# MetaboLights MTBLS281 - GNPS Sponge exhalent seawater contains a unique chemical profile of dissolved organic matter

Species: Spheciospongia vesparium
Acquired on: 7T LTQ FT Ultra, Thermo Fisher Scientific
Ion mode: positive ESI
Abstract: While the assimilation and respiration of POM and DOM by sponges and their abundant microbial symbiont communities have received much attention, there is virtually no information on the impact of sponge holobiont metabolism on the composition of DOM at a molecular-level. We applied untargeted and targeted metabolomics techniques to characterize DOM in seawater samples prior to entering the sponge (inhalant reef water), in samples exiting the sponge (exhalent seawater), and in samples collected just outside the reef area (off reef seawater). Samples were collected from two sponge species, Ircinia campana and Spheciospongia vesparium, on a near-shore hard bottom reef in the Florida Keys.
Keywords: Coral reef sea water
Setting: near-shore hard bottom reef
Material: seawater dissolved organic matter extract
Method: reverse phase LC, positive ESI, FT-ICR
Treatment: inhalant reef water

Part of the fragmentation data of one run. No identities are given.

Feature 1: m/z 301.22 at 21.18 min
159.1160; 42
173.1263; 36
191.0837; 37
203.0629; 58
213.1976; 37
227.0872; 78
237.0763; 42
239.1250; 38
240.9854; 117
243.0268; 51
245.1043; 99
255.1098; 242
257.0504; 44
259.2459; 103
265.1925; 85
273.1923; 75
283.0545; 1000
284.1804; 96

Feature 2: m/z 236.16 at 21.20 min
80.9159; 83
94.9495; 37
96.9730; 67
106.9475; 69
109.0686; 36
111.0172; 54
114.1288; 48
120.9868; 54
123.0164; 37
128.1423; 39
135.1066; 70
163.0568; 1000
180.0483; 75
181.1039; 675
198.1259; 934
208.0722; 42
218.0743; 369
218.9350; 50

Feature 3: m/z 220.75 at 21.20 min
137.0549; 62
145.0882; 45
146.0167; 58
150.0499; 46
161.1036; 121
163.1111; 83
165.0505; 75
174.0996; 50
175.0804; 178
176.1648; 103
177.1771; 114
178.0167; 147
179.0762; 179
192.0258; 176
193.1746; 110
202.0697; 498
203.0719; 1000
204.0467; 140

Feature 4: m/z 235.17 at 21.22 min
80.9328; 59
107.1086; 57
112.0334; 46
136.1448; 66
161.0027; 75
162.9403; 71
164.0375; 990
175.0234; 158
179.0341; 442
182.0558; 549
189.0802; 171
190.0199; 61
191.1411; 71
193.1302; 165
199.2048; 1000
207.0560; 106
217.1097; 568
218.1497; 115

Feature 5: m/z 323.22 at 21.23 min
191.2384; 33
207.0590; 32
227.1217; 45
235.2735; 37
235.8827; 32
249.2419; 52
252.9048; 36
258.7733; 71
260.9241; 34
263.2387; 83
266.8985; 36
277.0796; 218
281.2987; 33
287.0484; 187
291.1250; 37
295.1656; 50
305.0226; 1000
306.1068; 73

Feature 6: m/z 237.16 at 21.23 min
161.0706; 52
163.1539; 71
164.1054; 415
173.0779; 49
175.0472; 60
177.0601; 150
177.9394; 72
181.0221; 85
182.0820; 402
191.0334; 193
192.9394; 52
195.2220; 137
199.1442; 463
201.1553; 104
204.9079; 67
209.1526; 230
219.0824; 1000
220.1347; 112

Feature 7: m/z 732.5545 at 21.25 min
237.8268; 350
380.1483; 243
383.0734; 218
555.3828; 185
577.8671; 455
604.6427; 212
605.2626; 657
633.8206; 161
658.8283; 221
668.2145; 377
685.8152; 196
695.8474; 287
696.3693; 284
697.1448; 240
700.3512; 259
708.7230; 244
714.3369; 1000
715.0789; 944

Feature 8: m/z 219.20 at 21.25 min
88.8710; 491
101.0733; 43
107.0542; 115
121.0031; 46
133.1105; 35
135.1471; 38
145.0016; 1000
146.9577; 40
159.1843; 40
163.0321; 568
173.1668; 216
175.0883; 91
177.0737; 182
178.1524; 41
191.0991; 187
201.0090; 434
201.9391; 110
203.1658; 400

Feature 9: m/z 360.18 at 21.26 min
106.0077; 86
173.0129; 90
209.1250; 347
227.0438; 405
255.0065; 230
294.3280; 91
296.2420; 42
303.3003; 40
312.2258; 531
313.1346; 43
314.3186; 80
315.1660; 128
316.2119; 47
323.3361; 49
326.9830; 42
341.2230; 182
342.1637; 1000
343.0865; 97

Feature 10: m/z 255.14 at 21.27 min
159.1408; 27
195.0602; 29
199.0498; 174
209.0652; 121
213.2612; 30
227.0536; 1000
237.0352; 532
238.0656; 20

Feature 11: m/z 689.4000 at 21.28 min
245.0512; 178
358.2919; 220
421.1528; 164
431.8999; 163
478.5080; 170
485.9872; 200
504.0708; 175
549.1812; 272
562.2936; 352
591.2399; 171
625.3544; 421
635.0735; 198
643.0521; 362
644.9971; 582
670.6672; 305
671.4078; 1000
672.2466; 359
680.6882; 396

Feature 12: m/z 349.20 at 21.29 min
205.1321; 23
249.0280; 26
253.1440; 26
259.2361; 25
269.1289; 40
274.9800; 23
285.0936; 31
287.2093; 34
289.1647; 30
294.9562; 27
303.1400; 146
305.3285; 45
308.1487; 23
313.1866; 118
317.0463; 52
321.1956; 35
331.0713; 1000
332.0851; 88

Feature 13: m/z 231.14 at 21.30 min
133.0776; 275
147.1743; 33
149.1126; 54
157.1137; 26
171.0638; 307
171.9993; 41
173.0904; 29
174.9728; 886
185.0739; 146
187.0654; 58
189.0881; 103
195.1530; 46
198.9881; 30
201.1090; 50
203.1473; 128
213.0688; 1000
213.9523; 29
216.1613; 41

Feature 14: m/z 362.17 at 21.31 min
106.0415; 43
173.0285; 79
211.1050; 106
227.1241; 72
229.0331; 303
256.9426; 101
295.9818; 51
312.1779; 81
313.2418; 126
314.0639; 360
316.1804; 122
317.1129; 74
318.2666; 50
326.1684; 60
330.0564; 51
343.1321; 228
344.1498; 1000
345.0435; 119

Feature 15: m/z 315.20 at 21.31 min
149.0402; 66
151.0892; 75
199.0802; 32
203.1752; 41
211.1383; 44
237.2716; 32
241.1889; 131
251.1306; 63
255.1016; 112
256.1357; 51
259.0869; 77
269.0977; 242
271.2019; 60
273.1948; 96
279.1319; 83
287.2330; 55
297.1011; 1000
298.0015; 70

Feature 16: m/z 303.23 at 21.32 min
98.9977; 44
163.0411; 32
187.1134; 32
201.2076; 32
203.2382; 104
217.0790; 32
225.1216; 38
229.1553; 34
243.0380; 128
244.2695; 44
247.1821; 50
257.1418; 139
259.2564; 32
261.0884; 66
267.2973; 74
275.1422; 107
285.1213; 1000
286.1135; 73

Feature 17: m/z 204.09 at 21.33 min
125.9667; 500
138.0121; 101
140.0574; 23
144.1486; 47
158.1050; 28
160.2036; 20
162.0811; 86
162.8479; 24
167.9282; 396
176.1498; 63
186.0052; 1000
187.0262; 41
195.0551; 26

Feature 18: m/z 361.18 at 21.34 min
106.0604; 64
173.1173; 45
209.0856; 112
209.8602; 38
227.0153; 263
227.9807; 106
255.0738; 90
287.1728; 50
294.2007; 81
297.2069; 48
312.2145; 224
313.2254; 92
315.2365; 122
317.2018; 64
318.0479; 63
325.1394; 191
342.1642; 478
343.0463; 1000

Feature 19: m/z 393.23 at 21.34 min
215.1469; 50
259.0511; 52
261.1290; 47
265.0338; 78
303.3301; 61
305.1234; 51
319.1162; 80
321.1095; 54
329.0120; 47
333.0184; 72
335.2047; 52
347.1325; 162
349.0256; 77
351.2231; 50
357.3656; 136
365.3288; 107
375.1416; 1000
376.1093; 92

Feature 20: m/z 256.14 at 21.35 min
104.8768; 148
106.0101; 107
151.0500; 51
182.0740; 52
196.2422; 57
199.0410; 89
200.0555; 260
210.1872; 195
210.9330; 56
214.1329; 62
215.0908; 52
227.0565; 291
228.0959; 1000
229.0883; 44
237.2191; 94
238.1086; 982
239.0019; 56
241.0773; 93

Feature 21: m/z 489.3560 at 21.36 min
273.1130; 53
291.2481; 29
311.3140; 31
361.2938; 51
367.3282; 30
425.1533; 113
427.2308; 90
429.0776; 80
435.2551; 69
444.1398; 59
445.5176; 29
446.0567; 60
453.3358; 179
454.1248; 48
457.1885; 48
459.5320; 45
471.0914; 1000
472.2722; 108

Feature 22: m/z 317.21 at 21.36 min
159.2018; 35
227.0604; 34
229.1677; 50
231.1945; 31
233.2777; 35
243.1259; 56
253.1389; 44
257.1758; 53
259.2252; 48
263.2767; 52
271.1138; 186
273.1323; 50
275.2830; 55
281.1912; 89
284.9946; 58
289.0674; 71
299.0836; 1000
300.2253; 44

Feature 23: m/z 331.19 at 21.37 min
191.2049; 31
195.0937; 27
203.1382; 33
223.2732; 30
229.1849; 29
252.9671; 42
267.1295; 45
271.1446; 65
277.2617; 35
285.0721; 120
286.0805; 69
287.2235; 68
289.2648; 58
295.0867; 119
299.1803; 50
303.1765; 82
312.2764; 36
313.0564; 1000

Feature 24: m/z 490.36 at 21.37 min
304.1765; 63
334.2144; 70
385.2406; 71
411.6954; 103
427.2353; 58
428.4122; 108
429.2542; 59
430.2862; 137
436.2015; 65
445.1653; 162
446.2585; 85
447.2556; 61
453.7475; 64
454.3988; 103
455.1023; 134
461.1122; 56
472.1241; 1000
473.1557; 555

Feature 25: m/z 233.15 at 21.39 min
95.0416; 46
118.9168; 61
133.0365; 48
145.1843; 72
147.1147; 90
151.0897; 60
161.1796; 51
170.9999; 121
173.0367; 183
174.9746; 77
177.0790; 148
187.0781; 600
189.1095; 130
190.9749; 249
197.0372; 53
205.1308; 131
215.1299; 1000
215.9925; 65

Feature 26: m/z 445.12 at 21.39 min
138.0757; 21
281.1200; 27
300.2675; 159
318.0946; 1000
322.0384; 25
365.0359; 27
381.0002; 29
391.0674; 25
398.2715; 24
399.1212; 112
400.1228; 50
401.2847; 32
408.1562; 27
409.1375; 94
412.9034; 31
426.1920; 115
427.1560; 422
428.0787; 52

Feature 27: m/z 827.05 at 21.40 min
395.2375; 153
431.1422; 251
489.1539; 136
508.2345; 260
511.2218; 206
542.4652; 596
588.5482; 675
605.1126; 153
699.3680; 180
700.4785; 185
707.6105; 127
723.5344; 629
746.6683; 205
782.1904; 110
783.1130; 253
791.4930; 438
809.0659; 384
809.6450; 1000

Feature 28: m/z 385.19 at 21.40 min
163.1378; 39
277.1465; 77
286.9733; 47
311.1679; 70
313.0905; 72
321.1631; 38
325.0172; 66
327.3435; 31
328.9397; 45
331.2211; 60
339.3195; 63
340.9443; 37
349.2210; 417
353.2780; 35
355.2424; 37
357.1587; 30
367.1113; 1000
368.2231; 135

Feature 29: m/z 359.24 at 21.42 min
234.9224; 40
239.2336; 36
263.1164; 37
285.3399; 37
289.2297; 33
298.1987; 42
299.1836; 99
301.2028; 37
309.1257; 55
313.1297; 133
314.0835; 50
323.1627; 109
327.1815; 98
329.2163; 34
330.9104; 31
340.0711; 43
341.1523; 1000
341.9919; 84

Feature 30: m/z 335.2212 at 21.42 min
219.0451; 27
239.2215; 27
247.0803; 33
257.0084; 39
271.1593; 55
273.1836; 30
275.0704; 83
277.0611; 39
278.9419; 48
281.0840; 29
289.1171; 157
291.0043; 35
293.1786; 28
299.2027; 115
303.1475; 46
307.0851; 45
317.1161; 1000
318.1259; 138

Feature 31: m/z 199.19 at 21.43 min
80.8736; 64
82.8877; 192
83.9614; 110
93.0330; 66
93.8947; 61
95.1009; 66
96.8655; 138
100.0095; 84
122.0274; 98
124.0582; 76
138.9473; 100
140.0395; 66
142.9598; 80
152.9713; 135
156.9881; 347
157.8603; 72
171.1320; 343
181.0746; 1000

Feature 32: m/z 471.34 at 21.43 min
213.1092; 47
325.2683; 56
327.1232; 58
371.3688; 67
383.2076; 58
389.1161; 43
397.1520; 57
407.2578; 146
408.2312; 48
409.4226; 62
412.1364; 43
412.9393; 60
425.2645; 131
427.1971; 156
435.2875; 386
452.4348; 117
453.2085; 1000
454.1277; 257

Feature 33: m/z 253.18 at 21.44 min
196.9969; 1000
207.1528; 46
209.0248; 29
225.2059; 43
235.0783; 238
235.9799; 28

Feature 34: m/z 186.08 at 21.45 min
59.9460; 33
86.1058; 26
97.9182; 29
124.1403; 47
125.9511; 278
126.9711; 77
130.1071; 65
138.1334; 56
140.0797; 56
141.9919; 85
144.0086; 430
144.9606; 40
153.9851; 29
157.0319; 26
158.1012; 68
168.0096; 1000
168.8365; 44
186.0774; 130

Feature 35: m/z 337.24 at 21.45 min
197.1371; 25
209.1732; 24
221.1839; 34
232.1406; 30
241.0869; 31
249.2181; 28
273.2379; 87
277.2091; 45
278.9983; 40
281.2224; 24
283.2830; 37
291.1044; 128
293.1735; 82
301.1043; 165
308.9834; 35
310.3228; 31
319.1405; 1000
320.0686; 51

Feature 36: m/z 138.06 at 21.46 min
81.9307; 60
83.1091; 25
95.1254; 70
95.9216; 1000
96.9912; 336
109.9494; 284
110.8997; 36
119.9852; 148
120.9902; 119
123.1159; 149

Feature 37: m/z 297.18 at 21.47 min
185.1765; 52
211.1874; 188
223.0099; 68
225.0317; 275
227.0631; 57
233.2800; 48
237.0015; 97
239.0135; 187
241.1568; 243
251.1999; 176
253.1853; 168
255.0796; 226
261.1356; 86
265.2249; 76
269.0800; 163
279.0702; 1000
280.0659; 75
281.0916; 75

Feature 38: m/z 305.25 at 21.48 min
180.0725; 32
203.0855; 33
221.1163; 32
229.0997; 59
231.0402; 40
241.2658; 51
245.2065; 36
247.1037; 36
249.1060; 71
259.1364; 144
260.2092; 46
261.1600; 58
263.0927; 47
269.1556; 130
272.8614; 46
277.1791; 90
287.0875; 1000
287.9622; 159

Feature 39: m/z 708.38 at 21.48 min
363.1764; 226
405.3876; 115
455.8434; 132
507.3656; 148
536.5860; 190
538.2523; 259
572.8000; 245
587.3253; 195
591.9625; 159
645.1071; 203
654.5590; 122
663.3362; 184
665.3561; 123
672.9027; 385
685.6299; 278
687.9589; 216
690.1855; 1000
691.2940; 543

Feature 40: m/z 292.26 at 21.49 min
166.0300; 47
192.0035; 96
204.1557; 59
219.1058; 1000
228.1413; 64
230.0423; 46
232.1264; 48
232.8957; 68
233.9905; 46
246.1521; 267
247.0759; 113
248.1691; 125
250.1466; 117
256.0692; 70
264.1651; 119
265.0950; 73
274.0662; 951
275.0995; 316

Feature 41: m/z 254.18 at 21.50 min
197.0654; 423
198.0869; 1000
212.1572; 38
226.1304; 27
236.0439; 174
236.9812; 64

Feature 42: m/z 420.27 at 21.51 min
156.1028; 55
237.1124; 85
238.2033; 65
239.1718; 117
289.2659; 66
293.2372; 56
297.2354; 466
314.9772; 70
333.1612; 86
343.1601; 63
348.4261; 53
357.0024; 127
375.1865; 246
375.9765; 133
384.1578; 176
392.3032; 57
402.1562; 1000
403.0598; 436

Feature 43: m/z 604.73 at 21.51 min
305.2585; 125
306.0336; 81
447.2821; 95
480.1711; 95
486.7319; 91
499.3563; 81
543.0106; 85
545.4362; 140
551.1821; 81
558.0240; 203
558.9516; 102
559.7232; 94
561.2682; 213
568.3668; 188
569.1096; 214
586.2141; 1000
587.1263; 604
588.2017; 89

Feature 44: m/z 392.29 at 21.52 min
148.8997; 302
167.0845; 69
261.7776; 96
278.9391; 88
279.7174; 92
297.1921; 692
314.9895; 547
333.3507; 99
346.1279; 207
346.9815; 176
348.3349; 60
349.1307; 63
356.1530; 139
357.4246; 53
364.3200; 64
371.8948; 54
374.0797; 1000
374.8622; 120

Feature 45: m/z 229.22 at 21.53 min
128.9592; 41
130.1398; 189
147.0340; 62
151.0744; 104
157.0200; 73
159.0229; 62
167.1946; 41
170.0495; 54
172.9868; 96
183.1547; 100
185.0699; 54
187.0504; 102
193.1194; 69
197.1060; 70
200.9793; 182
211.0491; 1000
211.9313; 62
214.1749; 44

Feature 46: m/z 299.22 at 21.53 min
159.0380; 45
185.0598; 46
189.2234; 56
221.0782; 60
229.0927; 46
239.2191; 179
241.0680; 74
253.0703; 336
254.1015; 52
255.1675; 77
257.0946; 243
263.0366; 349
269.2046; 86
271.1853; 207
271.9618; 85
280.2411; 65
281.0693; 1000
282.2303; 82

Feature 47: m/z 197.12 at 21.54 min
80.8793; 55
104.8951; 50
112.9420; 39
123.0874; 111
135.0624; 33
140.9659; 1000
151.1241; 104
151.9432; 40
154.1717; 48
155.1083; 156
156.0312; 31
161.0779; 62
165.0400; 42
169.0232; 125
178.0623; 39
179.0472; 782
179.9446; 56
182.1679; 61

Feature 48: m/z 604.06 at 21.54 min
457.9838; 97
475.3231; 120
476.9890; 97
502.0107; 85
517.4927; 92
536.4243; 90
540.0784; 124
541.2233; 228
545.3448; 162
547.0193; 81
557.2343; 136
559.1146; 418
567.2928; 358
569.0790; 120
581.9104; 77
585.2692; 1000
586.1804; 479
587.3413; 101

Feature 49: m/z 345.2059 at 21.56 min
173.1615; 31
189.0435; 41
254.8598; 35
268.1018; 35
283.0538; 49
285.2031; 76
286.1501; 55
299.1473; 204
301.2423; 91
302.1035; 33
303.2709; 34
309.2192; 125
313.2216; 55
315.3582; 33
316.1888; 39
318.0283; 33
327.1154; 1000
328.1550; 110

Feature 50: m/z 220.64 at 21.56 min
146.8562; 79
150.8986; 52
160.9684; 224
162.1940; 60
165.0406; 62
174.1312; 56
175.0144; 172
176.1976; 59
177.1610; 189
178.0767; 216
179.0521; 148
190.0023; 50
192.0264; 168
193.1196; 133
201.9979; 861
203.0278; 1000
204.1627; 210
206.0400; 94

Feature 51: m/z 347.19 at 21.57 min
201.1979; 49
213.1216; 60
247.2570; 51
249.1075; 43
259.1640; 35
269.2075; 37
275.0331; 35
283.1641; 90
285.1341; 55
287.1091; 140
301.0014; 221
304.3049; 99
304.9835; 62
311.2450; 199
315.1564; 36
328.2984; 158
329.1358; 1000
330.1906; 87

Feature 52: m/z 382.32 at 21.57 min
266.1525; 45
270.3057; 56
298.2469; 46
319.1119; 94
322.2273; 73
323.2259; 66
324.0614; 49
334.9189; 43
336.0721; 63
336.9535; 178
337.9777; 108
339.1211; 53
339.7748; 47
346.2567; 114
347.1493; 64
354.1838; 101
364.1515; 1000
365.1446; 381

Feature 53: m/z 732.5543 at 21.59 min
317.9858; 174
363.3191; 178
432.8102; 294
443.2206; 172
456.2513; 192
567.5654; 183
609.7514; 166
612.9897; 485
634.3596; 466
686.2938; 279
690.4022; 356
694.0847; 450
696.1584; 257
713.7875; 1000
714.3125; 741
715.3303; 271
724.6561; 393
732.5619; 358

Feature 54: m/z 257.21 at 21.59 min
173.0517; 26
175.2274; 40
183.2070; 36
193.1047; 42
197.1707; 97
198.2503; 32
199.1389; 45
201.0501; 37
211.0014; 63
213.1377; 51
215.1068; 45
221.0703; 46
226.1003; 32
229.1722; 161
230.1134; 31
239.0917; 1000
240.0922; 94
242.0673; 28

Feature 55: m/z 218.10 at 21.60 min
125.8719; 224
132.9506; 34
137.9565; 102
147.1648; 50
148.0907; 68
159.1614; 44
161.0922; 94
162.0769; 84
167.9647; 632
172.0690; 230
174.9471; 219
176.0188; 206
176.8473; 159
181.9727; 84
185.9862; 396
190.0945; 292
200.0600; 1000
200.9683; 135

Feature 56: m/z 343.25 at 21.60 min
183.2369; 43
216.0891; 59
229.1915; 37
255.0435; 52
269.2355; 42
271.2564; 36
275.1789; 44
278.9878; 75
297.1220; 134
298.1584; 98
299.1873; 63
301.1886; 69
307.2978; 110
311.1116; 55
313.1072; 37
315.2135; 102
325.1257; 1000
326.1452; 152

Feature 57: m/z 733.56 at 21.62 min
327.2062; 107
341.4208; 154
373.3419; 126
379.2325; 110
425.0557; 119
428.0620; 295
489.5716; 193
597.2524; 177
653.0539; 181
658.7472; 218
670.2656; 482
671.2163; 416
680.1519; 112
689.1667; 238
697.3383; 583
714.9102; 1000
715.4605; 478
716.1708; 672

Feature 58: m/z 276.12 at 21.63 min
151.9143; 45
186.0229; 58
192.0980; 54
201.9865; 50
205.2095; 57
206.1530; 65
216.9775; 80
218.0069; 69
229.1699; 57
230.1855; 260
231.9371; 67
233.1315; 48
234.1578; 127
248.2506; 196
257.2429; 67
258.1063; 1000
259.1989; 54
261.1844; 55

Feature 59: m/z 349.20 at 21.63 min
195.0876; 22
205.1552; 25
208.9521; 31
267.2007; 38
273.1236; 25
275.1037; 37
285.1844; 32
286.9619; 38
289.1630; 92
303.1996; 134
304.1066; 32
305.2835; 52
307.2987; 32
313.0044; 100
321.1188; 44
330.1202; 56
331.0933; 1000
332.1676; 98

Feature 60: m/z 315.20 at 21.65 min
187.0168; 33
213.2162; 120
215.0524; 36
221.0938; 34
227.0620; 77
232.9593; 32
241.1272; 188
251.2028; 94
253.2575; 36
255.0951; 174
259.2170; 44
269.1380; 248
270.2004; 52
273.2454; 103
279.0164; 85
285.1228; 44
297.1071; 1000
297.7914; 41

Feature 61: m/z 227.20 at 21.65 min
80.9087; 189
82.9688; 114
94.9698; 509
106.9829; 130
108.9930; 670
112.9821; 159
120.9798; 200
122.9531; 100
135.0500; 451
149.1217; 209
159.0812; 92
167.9346; 126
183.0504; 125
184.9644; 106
191.0588; 531
199.1723; 219
209.0822; 1000
210.0567; 138

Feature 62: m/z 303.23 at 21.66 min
183.1435; 25
197.1243; 27
220.9635; 36
225.0944; 37
229.2345; 40
231.0647; 35
239.1400; 31
241.1097; 46
243.0570; 133
245.0333; 42
257.1229; 226
259.1260; 63
260.1650; 58
267.2356; 137
268.1668; 25
275.0711; 65
285.1226; 1000
286.1161; 80

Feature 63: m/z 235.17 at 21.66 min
123.0064; 53
149.0131; 33
151.0205; 63
152.8768; 49
161.1486; 105
163.1567; 50
172.9721; 62
175.0391; 191
179.0282; 542
189.0611; 356
190.1855; 37
192.0393; 127
192.9643; 140
199.0054; 56
206.9926; 151
217.0643; 1000
218.1001; 95
220.1318; 53

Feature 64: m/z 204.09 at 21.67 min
84.0092; 30
126.0038; 656
137.9879; 108
144.0972; 51
161.9712; 71
167.9449; 378
176.0922; 69
186.0135; 1000
187.0602; 29

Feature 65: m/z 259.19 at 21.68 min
128.8834; 276
146.8953; 667
197.0529; 43
199.1284; 79
201.0805; 48
203.1710; 43
213.0209; 113
214.1921; 52
215.1656; 44
216.0205; 38
217.0456; 130
217.9595; 81
223.2382; 69
229.0746; 43
231.0752; 113
240.9264; 1000
242.0943; 119
244.0126; 57

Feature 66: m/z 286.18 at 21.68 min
167.2127; 45
183.9754; 1000
185.0500; 42
191.1387; 44
198.0487; 46
208.1447; 82
211.9892; 47
226.0386; 117
227.0792; 47
240.1757; 77
241.2584; 52
244.0810; 136
250.1597; 110
258.0859; 186
259.1800; 42
267.1642; 46
268.1006; 630
269.1320; 163

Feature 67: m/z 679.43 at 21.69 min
463.1375; 104
480.5551; 74
504.8224; 103
507.3050; 1000
547.3063; 69
551.2267; 141
561.0939; 74
577.1385; 68
591.2870; 211
601.1162; 136
607.1614; 104
635.2082; 183
643.2647; 375
646.8212; 70
654.3375; 76
660.9122; 786
662.0526; 116
674.7827; 74

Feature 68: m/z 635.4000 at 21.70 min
384.1806; 67
427.3115; 81
449.3607; 74
463.3380; 1000
464.1531; 76
473.7082; 76
489.1075; 136
507.4059; 80
533.0341; 57
547.4113; 194
552.4526; 124
575.3843; 198
590.6929; 79
591.3183; 170
599.3452; 273
617.1753; 665
617.7736; 164
626.3766; 77

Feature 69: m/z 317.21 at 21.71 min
200.9247; 38
213.1888; 41
215.0484; 37
223.0614; 38
229.1454; 35
243.1381; 39
245.1407; 33
253.2697; 42
257.1177; 97
259.1666; 41
271.1376; 220
273.1942; 43
275.1609; 84
281.1392; 161
285.2573; 32
289.0120; 56
299.1536; 1000
300.1991; 66

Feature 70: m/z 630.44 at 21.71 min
199.1544; 1000
258.0755; 114
331.3662; 79
350.3971; 113
416.8194; 86
481.3146; 97
543.9528; 81
562.8164; 129
568.0591; 160
569.1305; 185
581.1580; 113
585.3185; 189
586.1261; 211
594.5507; 153
595.5693; 121
612.1233; 512
613.0354; 791
613.5562; 501

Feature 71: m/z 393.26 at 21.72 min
137.0807; 59
287.2468; 49
302.9458; 45
304.0230; 408
305.1902; 81
308.9601; 42
319.2384; 43
329.1583; 90
331.2982; 56
333.1852; 42
345.1330; 46
347.2310; 393
349.2658; 60
357.2096; 165
361.1543; 57
375.0506; 1000
376.1145; 81
393.2646; 100

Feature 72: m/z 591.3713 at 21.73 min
331.1177; 20
375.2331; 35
414.8933; 15
419.1807; 451
420.3162; 132
463.3558; 48
503.3630; 43
511.2319; 27
511.9937; 14
522.8928; 15
537.2099; 31
542.7943; 15
545.3053; 17
547.1614; 45
555.0624; 61
564.3330; 28
573.2313; 210
591.3644; 1000

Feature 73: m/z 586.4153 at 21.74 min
199.1703; 727
330.9583; 40
373.3327; 35
375.0359; 27
418.9182; 26
443.1872; 30
459.5031; 32
466.2850; 46
507.2859; 29
518.5638; 51
536.1518; 29
541.1540; 70
542.3292; 35
543.1126; 56
549.9527; 51
551.2291; 44
568.1708; 332
569.2910; 1000

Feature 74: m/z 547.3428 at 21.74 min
322.2041; 57
369.8826; 69
375.2796; 710
376.3382; 95
392.9204; 57
420.2271; 87
449.5210; 79
466.9714; 62
485.3630; 150
486.4935; 60
501.3093; 173
502.2107; 63
504.5200; 72
510.5268; 48
511.1588; 191
528.5060; 143
529.1564; 1000
530.1240; 185
